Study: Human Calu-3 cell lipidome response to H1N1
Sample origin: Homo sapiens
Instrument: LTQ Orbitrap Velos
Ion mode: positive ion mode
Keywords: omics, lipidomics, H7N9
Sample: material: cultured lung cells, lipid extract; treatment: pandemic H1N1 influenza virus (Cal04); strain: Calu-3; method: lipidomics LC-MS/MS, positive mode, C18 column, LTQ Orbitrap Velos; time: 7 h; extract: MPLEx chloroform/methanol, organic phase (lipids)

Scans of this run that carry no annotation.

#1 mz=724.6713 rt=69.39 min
(361.3626; 25)
(364.2223; 100)
(425.4078; 7)
(451.5337; 6)
(453.4683; 7)
(563.6458; 8)
(666.6130; 13)
(681.5331; 7)
(706.6810; 43)
(707.6592; 24)

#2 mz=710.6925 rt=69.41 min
(312.3146; 6)
(587.6316; 6)
(650.5719; 6)
(651.5822; 11)
(653.5146; 5)
(669.5657; 5)
(675.8250; 43)
(692.8533; 28)
(693.7416; 100)
(702.1748; 6)

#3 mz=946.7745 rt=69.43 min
(311.2969; 4)
(599.5566; 6)
(601.5581; 100)
(625.5915; 8)
(647.5352; 18)
(649.5282; 14)
(929.7932; 43)

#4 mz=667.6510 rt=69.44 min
(283.2806; 36)
(311.2502; 88)
(312.3875; 42)
(585.5610; 15)
(607.4991; 26)
(609.7256; 13)
(611.5610; 18)
(649.6893; 100)
(650.5003; 52)
(658.9140; 39)

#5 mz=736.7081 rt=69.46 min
(184.0707; 56)
(185.0743; 13)
(186.0754; 8)
(322.3428; 5)
(340.3527; 14)
(350.3739; 10)
(368.3838; 31)
(396.4139; 12)
(700.7219; 7)
(718.7336; 100)

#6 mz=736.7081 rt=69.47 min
(701.0380; 7)
(701.7018; 66)
(718.7882; 100)
(719.6974; 61)
(736.7114; 8)

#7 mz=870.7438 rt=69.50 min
(184.0400; 9)
(523.5612; 8)
(549.5376; 71)
(571.5463; 14)
(573.5096; 10)
(575.6699; 12)
(597.5588; 18)
(601.5950; 10)
(625.5369; 12)
(853.7997; 100)

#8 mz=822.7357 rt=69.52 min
(95.0844; 17)
(97.1000; 8)
(109.0998; 11)
(121.0996; 7)
(123.1155; 5)
(124.9982; 5)
(135.1150; 8)
(184.0707; 100)
(522.4514; 6)
(523.4551; 7)

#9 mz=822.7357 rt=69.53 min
(521.5004; 29)
(522.5012; 89)
(523.4912; 100)
(549.4873; 30)
(550.5311; 63)
(551.5177; 69)
(576.5552; 35)
(577.5599; 48)
(605.6357; 36)
(805.7474; 62)

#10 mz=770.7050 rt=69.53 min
(184.0635; 14)
(469.4364; 12)
(495.5251; 14)
(496.5026; 46)
(497.4919; 51)
(524.5549; 53)
(525.4969; 79)
(552.7001; 15)
(553.6080; 43)
(711.5497; 100)

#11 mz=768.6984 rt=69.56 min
(184.1487; 28)
(467.4893; 37)
(495.5410; 100)
(523.5370; 87)
(551.5682; 69)
(552.4187; 6)
(579.6487; 14)
(622.6494; 5)
(709.5762; 85)
(710.5045; 7)

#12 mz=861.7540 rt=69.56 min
(184.0707; 100)
(185.0741; 18)
(186.0763; 10)
(605.4983; 6)
(749.4844; 5)

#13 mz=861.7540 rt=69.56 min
(459.7781; 62)
(505.3713; 57)
(605.4561; 61)
(609.5632; 67)
(691.5444; 100)
(692.9761; 58)
(737.6849; 87)
(783.3029; 74)
(801.6699; 72)
(843.8965; 93)

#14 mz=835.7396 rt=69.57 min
(476.4990; 26)
(523.6254; 31)
(651.6315; 18)
(653.6436; 20)
(776.9391; 27)
(777.7607; 100)
(778.6538; 72)
(793.6283; 16)
(818.8005; 33)
(820.0226; 35)

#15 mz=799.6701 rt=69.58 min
(495.4680; 10)
(517.4664; 85)
(521.5168; 11)
(543.4617; 100)
(545.4969; 48)
(549.6230; 11)
(571.5123; 97)
(577.5447; 12)
(599.5466; 86)
(740.6337; 16)

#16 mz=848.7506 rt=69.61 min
(95.0843; 37)
(184.0706; 100)
(548.4673; 75)
(549.4712; 85)
(550.4817; 33)
(551.4869; 31)
(575.4929; 27)
(576.4984; 74)
(577.5015; 90)
(603.5172; 34)

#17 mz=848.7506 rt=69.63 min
(548.5173; 60)
(549.4973; 72)
(550.5056; 24)
(551.5430; 31)
(575.6090; 34)
(576.5291; 60)
(577.5248; 79)
(602.5176; 24)
(603.5242; 29)
(831.7782; 100)

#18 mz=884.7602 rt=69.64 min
(95.0844; 8)
(109.0998; 5)
(121.0996; 6)
(135.1150; 6)
(184.0707; 100)
(185.0742; 9)
(585.4791; 9)
(587.4949; 14)
(589.5102; 10)
(599.4943; 12)

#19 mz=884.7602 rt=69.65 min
(521.5459; 29)
(655.6705; 25)
(784.2654; 40)
(822.5199; 48)
(825.8007; 30)
(839.8790; 38)
(866.0465; 100)
(867.0427; 62)
(867.9089; 30)
(875.4611; 41)

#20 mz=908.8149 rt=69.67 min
(184.0379; 22)
(283.2324; 36)
(311.2552; 33)
(563.5466; 100)
(623.6046; 10)
(767.8456; 22)
(849.7559; 64)
(890.0619; 11)
(890.8810; 11)
(891.8292; 39)

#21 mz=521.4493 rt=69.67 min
(95.0844; 99)
(97.1000; 41)
(109.0998; 75)
(111.1154; 19)
(121.0996; 43)
(123.1152; 34)
(135.1150; 45)
(149.1304; 18)
(183.1716; 17)
(521.4482; 100)

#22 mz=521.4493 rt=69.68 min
(121.0671; 13)
(135.0919; 29)
(183.1745; 22)
(209.1862; 12)
(237.2073; 42)
(247.2373; 17)
(265.2063; 100)
(285.3246; 53)
(293.2462; 16)
(313.3865; 13)

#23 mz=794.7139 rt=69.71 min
(493.5095; 18)
(495.4440; 61)
(521.4998; 73)
(523.4370; 93)
(549.5070; 100)
(551.6926; 19)
(577.6368; 45)
(605.6411; 16)
(735.5057; 15)
(777.8356; 18)

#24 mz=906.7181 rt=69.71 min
(184.0403; 73)
(283.2122; 23)
(311.3502; 35)
(623.6255; 35)
(624.4850; 32)
(846.8488; 24)
(847.7408; 100)
(887.8812; 32)
(888.9471; 66)
(889.9043; 22)

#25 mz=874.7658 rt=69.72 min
(95.0844; 15)
(109.0998; 10)
(184.0708; 100)
(185.0743; 19)
(574.4828; 23)
(575.4885; 34)
(576.4990; 23)
(577.5023; 26)
(602.5146; 20)
(603.5179; 26)

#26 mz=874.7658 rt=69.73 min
(573.5193; 13)
(574.5221; 36)
(575.5494; 60)
(576.5338; 34)
(577.5381; 36)
(601.5734; 12)
(602.5648; 36)
(603.5685; 53)
(839.8021; 11)
(857.7482; 100)

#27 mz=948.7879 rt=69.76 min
(599.6382; 9)
(601.5747; 25)
(627.5502; 5)
(649.5592; 30)
(651.5916; 24)
(913.8422; 6)
(931.8030; 100)

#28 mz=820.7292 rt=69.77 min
(95.0843; 37)
(109.0996; 31)
(123.1151; 20)
(184.0706; 24)
(263.2330; 15)
(521.4486; 43)
(523.4642; 97)
(547.4636; 100)
(549.4792; 68)
(575.4951; 80)

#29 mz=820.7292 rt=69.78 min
(519.4685; 7)
(521.4788; 35)
(523.4887; 90)
(547.6061; 73)
(549.5223; 64)
(551.6179; 7)
(575.5266; 100)
(577.5375; 16)
(603.5718; 11)
(803.7952; 19)

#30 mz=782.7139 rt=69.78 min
(95.0843; 14)
(109.0998; 7)
(146.9799; 25)
(184.0706; 100)
(495.4281; 5)
(509.4488; 35)
(523.4649; 24)
(537.4814; 24)
(577.5082; 12)
(599.4911; 16)

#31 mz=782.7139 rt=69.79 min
(523.4904; 27)
(549.6912; 20)
(551.6049; 23)
(599.8457; 41)
(703.7070; 32)
(723.6235; 100)
(752.7922; 25)
(754.6490; 27)
(764.7673; 60)
(765.3912; 22)

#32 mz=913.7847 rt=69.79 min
(184.0706; 100)
(185.0739; 9)
(913.7731; 31)

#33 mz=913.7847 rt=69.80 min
(631.4570; 28)
(633.7239; 33)
(645.3894; 23)
(657.5305; 31)
(659.7299; 26)
(853.5438; 24)
(890.0605; 17)
(895.0441; 52)
(895.9363; 100)
(897.2061; 20)

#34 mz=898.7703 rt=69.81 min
(184.0504; 45)
(490.5547; 17)
(492.4108; 10)
(591.5371; 16)
(592.8331; 15)
(599.5291; 44)
(600.6959; 11)
(601.6740; 84)
(881.0605; 32)
(881.9817; 100)

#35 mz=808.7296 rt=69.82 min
(509.5199; 100)
(521.6729; 11)
(523.4651; 8)
(535.5759; 51)
(537.4756; 62)
(549.5883; 88)
(563.6420; 45)
(577.6385; 14)
(749.6084; 25)
(791.8555; 26)

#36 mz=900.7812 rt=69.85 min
(599.4741; 8)
(600.5616; 17)
(601.5786; 29)
(602.5801; 22)
(603.6238; 27)
(645.6060; 4)
(841.6802; 8)
(865.7769; 7)
(883.1959; 9)
(883.8413; 100)

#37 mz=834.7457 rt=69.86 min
(95.0844; 29)
(184.0706; 100)
(185.0742; 28)
(186.0750; 24)
(535.4644; 93)
(549.4796; 26)
(561.4794; 25)
(563.4945; 67)
(575.4951; 60)
(589.5109; 24)

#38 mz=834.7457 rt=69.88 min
(535.4949; 100)
(537.4963; 49)
(549.5964; 35)
(561.5043; 26)
(563.5421; 92)
(575.5361; 66)
(589.6216; 34)
(603.7067; 18)
(817.7433; 46)
(834.7479; 23)

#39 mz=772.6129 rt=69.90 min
(184.0275; 100)
(377.4188; 8)
(490.4837; 7)
(504.4555; 6)
(508.4358; 6)
(516.6176; 11)
(713.2450; 8)
(737.4227; 7)
(740.7050; 5)
(754.7181; 23)

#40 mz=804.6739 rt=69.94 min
(183.9860; 100)
(374.4069; 11)
(445.4575; 5)
(519.5175; 6)
(547.5059; 5)
(548.5525; 5)
(550.8827; 5)
(551.8969; 7)
(592.1195; 13)
(786.6873; 15)

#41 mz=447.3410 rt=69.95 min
(99.1027; 9)
(141.0395; 100)
(148.9445; 10)
(289.2167; 99)
(307.1480; 61)
(387.2571; 6)
(404.4332; 5)
(429.3695; 19)
(431.0383; 10)

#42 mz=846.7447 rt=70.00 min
(95.0843; 32)
(109.0997; 28)
(184.0705; 72)
(547.4636; 23)
(549.4805; 37)
(551.4951; 47)
(573.4790; 100)
(575.4949; 34)
(577.5099; 17)
(601.5094; 20)

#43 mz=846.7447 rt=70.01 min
(523.6040; 11)
(547.5918; 18)
(549.5670; 43)
(551.5270; 58)
(573.5450; 100)
(575.6080; 38)
(577.6110; 26)
(601.7127; 23)
(811.8627; 42)
(829.7753; 82)

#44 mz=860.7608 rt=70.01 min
(95.0843; 28)
(109.0997; 22)
(135.1149; 18)
(184.0706; 61)
(265.2489; 17)
(561.4790; 100)
(563.4944; 49)
(575.4949; 55)
(589.5096; 63)
(601.5100; 34)

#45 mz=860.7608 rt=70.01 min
(547.7285; 8)
(561.4792; 100)
(563.5018; 30)
(573.4742; 4)
(575.5956; 49)
(577.5662; 6)
(589.6196; 52)
(601.4917; 32)
(603.6583; 12)
(843.8093; 52)

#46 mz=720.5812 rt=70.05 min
(183.9964; 100)
(660.7726; 10)
(702.6783; 7)

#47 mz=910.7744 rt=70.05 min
(95.0844; 32)
(109.0998; 19)
(119.0841; 19)
(121.0995; 25)
(135.1149; 19)
(184.0707; 100)
(203.1764; 19)
(339.2842; 16)
(563.4952; 16)
(589.5102; 42)

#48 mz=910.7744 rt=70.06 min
(577.8275; 29)
(589.6581; 55)
(611.6426; 35)
(615.5887; 33)
(628.4923; 29)
(851.7319; 56)
(854.2501; 62)
(891.9431; 30)
(893.0859; 100)
(893.9407; 37)

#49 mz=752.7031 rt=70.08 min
(364.2489; 23)
(392.3436; 48)
(453.4888; 28)
(479.5329; 73)
(481.5312; 16)
(563.5353; 30)
(694.8088; 15)
(734.7885; 54)
(735.7235; 100)
(752.7100; 17)

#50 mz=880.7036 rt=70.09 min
(184.0429; 85)
(596.6198; 22)
(597.6011; 29)
(598.6322; 40)
(599.5753; 32)
(600.6678; 28)
(601.5811; 30)
(622.6999; 17)
(623.6444; 28)
(821.7368; 100)

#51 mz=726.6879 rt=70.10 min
(363.3248; 20)
(364.2568; 21)
(453.4707; 42)
(481.5897; 16)
(666.6675; 23)
(667.5376; 28)
(668.4948; 22)
(708.7201; 86)
(709.6572; 100)
(710.5873; 16)

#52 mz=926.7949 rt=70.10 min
(95.0843; 100)
(109.0997; 67)
(121.0995; 59)
(135.1149; 48)
(184.0708; 54)
(602.5139; 49)
(603.5173; 52)
(627.5195; 74)
(628.5280; 60)
(629.5325; 71)

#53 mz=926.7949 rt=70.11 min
(599.5486; 9)
(601.6136; 7)
(602.5256; 8)
(603.5577; 8)
(626.5890; 9)
(627.5870; 15)
(628.5657; 8)
(629.6010; 9)
(671.4858; 6)
(909.7534; 100)

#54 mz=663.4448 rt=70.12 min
(439.1968; 12)
(495.2589; 100)
(551.3201; 70)
(607.3820; 19)

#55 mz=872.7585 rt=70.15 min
(549.5394; 17)
(551.6505; 14)
(573.5541; 34)
(575.5801; 33)
(577.5688; 42)
(599.5917; 39)
(601.5552; 10)
(603.6140; 15)
(837.8105; 12)
(855.7892; 100)

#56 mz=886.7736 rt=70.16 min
(95.0843; 34)
(109.0998; 26)
(121.0996; 23)
(135.1149; 21)
(184.0705; 66)
(263.2330; 16)
(265.2490; 18)
(587.4947; 93)
(589.5095; 100)
(601.5101; 83)

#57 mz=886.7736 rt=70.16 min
(587.5186; 88)
(589.5521; 82)
(601.5964; 77)
(630.5952; 50)
(818.3213; 34)
(826.4656; 51)
(829.0237; 58)
(868.9390; 97)
(869.8279; 100)
(878.6244; 36)

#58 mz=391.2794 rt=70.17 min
(149.0054; 85)
(167.0693; 12)
(261.1924; 36)
(279.0982; 100)
(294.2777; 11)
(304.3710; 11)
(305.1798; 9)
(331.1878; 18)
(333.1076; 12)
(373.2846; 38)

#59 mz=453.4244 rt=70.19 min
(113.1138; 75)
(127.1230; 69)
(141.1690; 66)
(155.1292; 85)
(169.1769; 72)
(197.2130; 52)
(213.1584; 55)
(225.2498; 80)
(281.2398; 98)
(435.3889; 100)

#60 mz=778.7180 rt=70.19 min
(184.0706; 100)
(185.0741; 23)
(186.0749; 10)

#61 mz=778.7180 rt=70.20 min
(326.7859; 27)
(470.5722; 28)
(522.6045; 90)
(579.0479; 41)
(598.0341; 21)
(624.8551; 23)
(654.6377; 100)
(666.2317; 17)
(748.5750; 64)
(760.9564; 29)

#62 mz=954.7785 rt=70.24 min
(184.0706; 69)
(306.0030; 33)
(308.0004; 100)
(574.4523; 48)
(603.5247; 28)
(604.5292; 34)
(626.5077; 30)
(650.5137; 27)
(671.4893; 40)
(672.4940; 59)

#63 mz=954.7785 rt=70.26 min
(574.5110; 81)
(623.5320; 34)
(625.5259; 97)
(626.5923; 67)
(647.5865; 32)
(649.5775; 44)
(671.5189; 100)
(672.5027; 88)
(673.5143; 80)
(675.5691; 31)

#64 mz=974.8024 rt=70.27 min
(627.6025; 13)
(629.5896; 100)
(647.6228; 8)
(649.5516; 8)
(653.6867; 29)
(673.6175; 5)
(675.6489; 14)
(939.9452; 6)
(957.2374; 6)
(957.8632; 68)

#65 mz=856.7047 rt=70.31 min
(184.0206; 100)
(572.6744; 6)
(573.6224; 8)
(592.5801; 9)
(600.5798; 5)
(627.7842; 5)

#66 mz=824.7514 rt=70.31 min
(95.0843; 33)
(109.0998; 16)
(184.0705; 100)
(523.4651; 20)
(524.4673; 62)
(525.4703; 64)
(550.4825; 67)
(551.4865; 83)
(578.5142; 45)
(579.5162; 65)

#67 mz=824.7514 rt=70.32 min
(523.5823; 25)
(524.5587; 82)
(525.5267; 85)
(549.5697; 24)
(550.5457; 83)
(551.5474; 100)
(553.5381; 22)
(578.5817; 70)
(579.5739; 90)
(807.7206; 37)

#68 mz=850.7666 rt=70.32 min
(95.0843; 29)
(184.0705; 43)
(550.4824; 100)
(551.4860; 96)
(576.4982; 28)
(577.5030; 44)
(578.5135; 30)
(579.5166; 36)
(604.5292; 27)
(605.5316; 38)

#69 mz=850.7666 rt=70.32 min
(549.5364; 31)
(550.5671; 100)
(551.5325; 95)
(576.6044; 26)
(577.5677; 44)
(578.5734; 36)
(579.5549; 42)
(604.5815; 25)
(605.5800; 36)
(833.7815; 44)

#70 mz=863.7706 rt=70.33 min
(311.2833; 37)
(395.6774; 53)
(507.4791; 57)
(525.5425; 82)
(533.4098; 100)
(543.6740; 43)
(551.5309; 53)
(553.5258; 58)
(607.6887; 46)
(809.1306; 42)

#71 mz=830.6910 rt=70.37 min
(183.9733; 100)
(547.6624; 4)
(578.4946; 5)
(601.7761; 6)
(602.6119; 6)

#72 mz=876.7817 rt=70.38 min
(95.0844; 23)
(184.0706; 23)
(265.2492; 18)
(266.2524; 16)
(575.4956; 23)
(576.4989; 83)
(577.5026; 100)
(603.5233; 17)
(604.5300; 38)
(605.5321; 46)

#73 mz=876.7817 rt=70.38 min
(575.6025; 23)
(576.6016; 87)
(577.5622; 100)
(578.5415; 5)
(579.5619; 5)
(603.5721; 19)
(604.5892; 39)
(605.5671; 47)
(859.7975; 51)

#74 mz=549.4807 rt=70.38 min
(93.0688; 17)
(95.0845; 100)
(97.1001; 38)
(107.0843; 16)
(109.0999; 60)
(111.1156; 15)
(121.0997; 39)
(123.1154; 28)
(135.1152; 33)
(149.1306; 15)

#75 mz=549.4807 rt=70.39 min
(149.1116; 16)
(211.1394; 49)
(237.1732; 59)
(239.1597; 28)
(247.2584; 23)
(265.1997; 100)
(285.3346; 18)
(313.2378; 25)
(321.3034; 28)
(475.5754; 21)

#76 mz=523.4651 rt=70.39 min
(95.0844; 49)
(97.1000; 14)
(109.0998; 35)
(111.1155; 9)
(123.1153; 22)
(137.1307; 11)
(151.1460; 4)
(211.2026; 19)
(239.2334; 13)
(523.4647; 100)

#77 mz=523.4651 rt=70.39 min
(123.1123; 16)
(151.1661; 6)
(211.2311; 100)
(221.2122; 12)
(239.2157; 74)
(240.2188; 4)

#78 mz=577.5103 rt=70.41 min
(95.0845; 49)
(97.1001; 23)
(109.0999; 35)
(121.0997; 20)
(123.1154; 19)
(135.1151; 20)
(149.1305; 11)
(239.2337; 13)
(265.2492; 19)
(577.5106; 100)

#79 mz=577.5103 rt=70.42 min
(135.0339; 9)
(149.0567; 7)
(151.0700; 7)
(239.1722; 44)
(247.2118; 22)
(265.2211; 100)
(266.2276; 8)
(313.2688; 21)
(321.2692; 25)
(503.5222; 12)

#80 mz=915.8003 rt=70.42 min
(95.0839; 11)
(109.0996; 9)
(184.0705; 100)
(615.5044; 7)
(633.5317; 16)
(650.5128; 7)
(659.5563; 11)
(661.5605; 7)
(866.0517; 7)
(886.2554; 7)

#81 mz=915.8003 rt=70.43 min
(529.5897; 14)
(583.5909; 19)
(609.4091; 14)
(613.4407; 13)
(633.7346; 54)
(659.4917; 87)
(660.1141; 13)
(662.7050; 20)
(885.7555; 15)
(897.2125; 100)

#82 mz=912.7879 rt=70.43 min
(95.0844; 63)
(109.0998; 45)
(121.0996; 45)
(135.1149; 38)
(184.0706; 100)
(589.5097; 48)
(599.4940; 45)
(613.5098; 76)
(615.5258; 72)
(627.5247; 38)

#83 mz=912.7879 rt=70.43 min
(582.6775; 57)
(631.6132; 32)
(657.5392; 39)
(751.7058; 27)
(824.0510; 26)
(827.8181; 33)
(848.3387; 28)
(880.3403; 23)
(894.1671; 40)
(895.6885; 100)

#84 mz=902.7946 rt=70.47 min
(95.0843; 29)
(109.0998; 24)
(121.0996; 17)
(184.0704; 77)
(265.2488; 19)
(601.5100; 21)
(602.5137; 79)
(603.5175; 100)
(604.5281; 39)
(605.5316; 43)

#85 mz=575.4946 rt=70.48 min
(95.0844; 87)
(97.1000; 37)
(107.0842; 19)
(109.0999; 58)
(121.0996; 52)
(123.1153; 36)
(135.1150; 49)
(137.1306; 20)
(149.1304; 24)
(575.4957; 100)

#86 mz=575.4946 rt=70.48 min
(237.1754; 71)
(239.2397; 23)
(263.1870; 45)
(265.2027; 100)
(311.2000; 27)
(313.2598; 37)
(319.2476; 76)
(321.3329; 28)
(339.2836; 62)
(501.4588; 42)

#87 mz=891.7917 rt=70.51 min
(94.0596; 17)
(122.1623; 17)
(184.0707; 100)
(204.2458; 17)
(287.7318; 17)
(382.4057; 18)
(635.4878; 24)
(717.4085; 19)
(832.6180; 17)
(870.0972; 16)

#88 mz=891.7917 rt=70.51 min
(424.8763; 53)
(611.6088; 72)
(635.6000; 100)
(639.3773; 84)
(648.5517; 60)
(653.8953; 46)
(710.7990; 59)
(753.4471; 69)
(848.3572; 46)
(874.8064; 51)

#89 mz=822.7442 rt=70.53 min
(95.0844; 22)
(97.0999; 8)
(109.0996; 16)
(123.1149; 9)
(184.0708; 15)
(239.2332; 14)
(523.4638; 54)
(549.4791; 100)
(551.4951; 39)
(577.5101; 47)

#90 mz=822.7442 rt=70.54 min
(521.5229; 9)
(523.5016; 61)
(549.5532; 100)
(551.6400; 61)
(577.5864; 54)
(805.8634; 12)

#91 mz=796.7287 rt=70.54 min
(184.0707; 100)
(523.4651; 29)
(551.4960; 14)

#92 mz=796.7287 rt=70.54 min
(495.5280; 12)
(523.5706; 100)
(551.4888; 48)
(579.7090; 5)
(737.7816; 5)

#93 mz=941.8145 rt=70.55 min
(613.5488; 100)
(643.6359; 27)
(658.6202; 25)
(659.6305; 44)
(661.7061; 40)
(685.4670; 57)
(883.8789; 49)
(923.0621; 89)
(923.9283; 85)
(924.9805; 99)

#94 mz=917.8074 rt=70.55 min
(575.6553; 40)
(577.6260; 65)
(601.6832; 39)
(603.6276; 43)
(621.6449; 40)
(661.7236; 45)
(735.7644; 51)
(857.9369; 91)
(899.7202; 62)
(900.9177; 100)

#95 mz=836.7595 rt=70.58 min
(95.0843; 26)
(97.0999; 14)
(109.0997; 22)
(184.0703; 15)
(265.2484; 15)
(537.4792; 100)
(549.4796; 34)
(563.4944; 88)
(577.5097; 82)
(591.5253; 20)

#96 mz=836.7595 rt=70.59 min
(537.4973; 100)
(549.5464; 37)
(563.5383; 70)
(565.4641; 13)
(577.5488; 70)
(591.6665; 13)
(690.4396; 6)
(777.6727; 5)
(818.5808; 10)
(820.0331; 19)

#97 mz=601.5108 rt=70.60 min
(95.0845; 81)
(97.1001; 27)
(109.0999; 55)
(121.0997; 41)
(123.1154; 32)
(135.1151; 38)
(149.1306; 23)
(263.2335; 27)
(265.2492; 20)
(601.5115; 100)

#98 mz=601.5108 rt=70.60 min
(245.2725; 24)
(263.2436; 59)
(265.2289; 65)
(319.2641; 100)
(321.2636; 18)
(337.2813; 18)
(339.2962; 45)
(509.4869; 22)
(527.5178; 47)
(545.6086; 50)

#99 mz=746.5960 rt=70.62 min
(184.0078; 100)
(605.6064; 8)
(728.9423; 4)

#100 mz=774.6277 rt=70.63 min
(183.9511; 100)
(185.0808; 6)
(510.3382; 5)
(536.5350; 5)
(662.8055; 6)
(731.6057; 8)
(756.6016; 8)

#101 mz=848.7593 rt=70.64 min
(95.0844; 20)
(109.0999; 14)
(123.1152; 10)
(239.2334; 12)
(313.2692; 8)
(549.4802; 37)
(551.4950; 50)
(575.4954; 100)
(577.5114; 30)
(603.5267; 9)

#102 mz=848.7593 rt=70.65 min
(523.5779; 5)
(547.4980; 6)
(549.5352; 44)
(551.0012; 7)
(551.6296; 58)
(575.5916; 100)
(577.5654; 49)
(603.5925; 8)
(813.8439; 5)
(831.9675; 12)

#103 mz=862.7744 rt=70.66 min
(95.0844; 19)
(97.1000; 8)
(109.0998; 14)
(265.2490; 16)
(563.4951; 100)
(575.4956; 17)
(577.5109; 16)
(589.5098; 18)
(591.5256; 15)
(603.5262; 33)

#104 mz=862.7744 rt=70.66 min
(563.5659; 100)
(565.7321; 12)
(575.4587; 11)
(577.6681; 18)
(582.6947; 10)
(589.6198; 22)
(603.7019; 45)
(835.0520; 13)
(844.9762; 12)
(845.8154; 15)

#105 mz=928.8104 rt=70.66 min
(95.0843; 69)
(109.0997; 39)
(121.0992; 30)
(184.0706; 32)
(602.5147; 49)
(603.5178; 45)
(628.5281; 65)
(629.5331; 100)
(630.5443; 56)
(631.5475; 66)

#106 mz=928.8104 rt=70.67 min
(601.5658; 8)
(602.5857; 8)
(603.5789; 12)
(604.5588; 7)
(628.5912; 17)
(629.5780; 24)
(630.5762; 12)
(631.6868; 12)
(893.8018; 9)
(911.8337; 100)

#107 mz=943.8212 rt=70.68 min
(613.6665; 25)
(637.5376; 29)
(639.6896; 35)
(661.5924; 30)
(675.5862; 38)
(687.6013; 37)
(900.0421; 27)
(925.0210; 100)
(925.9526; 53)
(926.9158; 26)

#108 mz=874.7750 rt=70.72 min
(549.5963; 7)
(551.5801; 12)
(573.5714; 12)
(575.5553; 88)
(577.6208; 91)
(601.5878; 100)
(603.6674; 26)
(629.7312; 5)
(839.8292; 16)
(857.7961; 84)

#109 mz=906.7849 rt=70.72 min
(599.5536; 13)
(600.5980; 21)
(623.5945; 42)
(624.5732; 100)
(625.5792; 65)
(626.5818; 50)
(627.5516; 19)
(650.5763; 25)
(651.6182; 13)
(890.9349; 20)

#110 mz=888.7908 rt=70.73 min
(95.0844; 19)
(109.0998; 13)
(121.0995; 12)
(135.1149; 12)
(184.0706; 10)
(265.2490; 18)
(589.5103; 100)
(591.5258; 17)
(601.5101; 15)
(603.5256; 38)

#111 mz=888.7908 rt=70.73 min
(311.1982; 27)
(552.6764; 31)
(561.7365; 33)
(573.5521; 29)
(589.5402; 100)
(603.7097; 67)
(609.5223; 24)
(647.4863; 35)
(831.1877; 29)
(871.8420; 56)

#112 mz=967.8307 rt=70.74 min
(661.5759; 11)
(685.4475; 16)
(768.5696; 11)
(907.3546; 21)
(908.8955; 18)
(909.7324; 10)
(910.7699; 13)
(948.6266; 15)
(949.9128; 100)
(950.9263; 30)

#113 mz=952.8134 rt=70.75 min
(91.0532; 27)
(93.0688; 38)
(95.0844; 100)
(97.1000; 27)
(107.0842; 33)
(109.0999; 62)
(119.0841; 25)
(121.0996; 55)
(123.1153; 28)
(135.1151; 42)

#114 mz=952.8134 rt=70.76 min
(492.4783; 14)
(574.5718; 30)
(601.6497; 19)
(604.6794; 24)
(605.5343; 19)
(627.6013; 15)
(917.8451; 15)
(934.1899; 17)
(935.0106; 20)
(935.9255; 100)

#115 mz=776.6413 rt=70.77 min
(184.0169; 100)
(184.9604; 14)
(392.4540; 7)
(591.6448; 8)
(686.8864; 4)
(730.8746; 5)
(737.8219; 4)
(758.7733; 16)
(759.6588; 8)

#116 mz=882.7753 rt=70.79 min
(184.0127; 53)
(535.6696; 24)
(598.6649; 49)
(600.5382; 30)
(601.4791; 32)
(625.5564; 30)
(626.3811; 25)
(771.9563; 21)
(865.8234; 100)
(881.2599; 23)

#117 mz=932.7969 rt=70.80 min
(184.0704; 100)
(626.5103; 5)
(627.5234; 4)
(628.5274; 9)
(649.5071; 9)
(650.5097; 15)
(652.5266; 5)

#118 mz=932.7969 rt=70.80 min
(599.6343; 12)
(623.5590; 28)
(624.6764; 19)
(625.5449; 48)
(626.6022; 39)
(649.4927; 100)
(650.5814; 73)
(651.6075; 34)
(652.5603; 25)
(675.6274; 16)
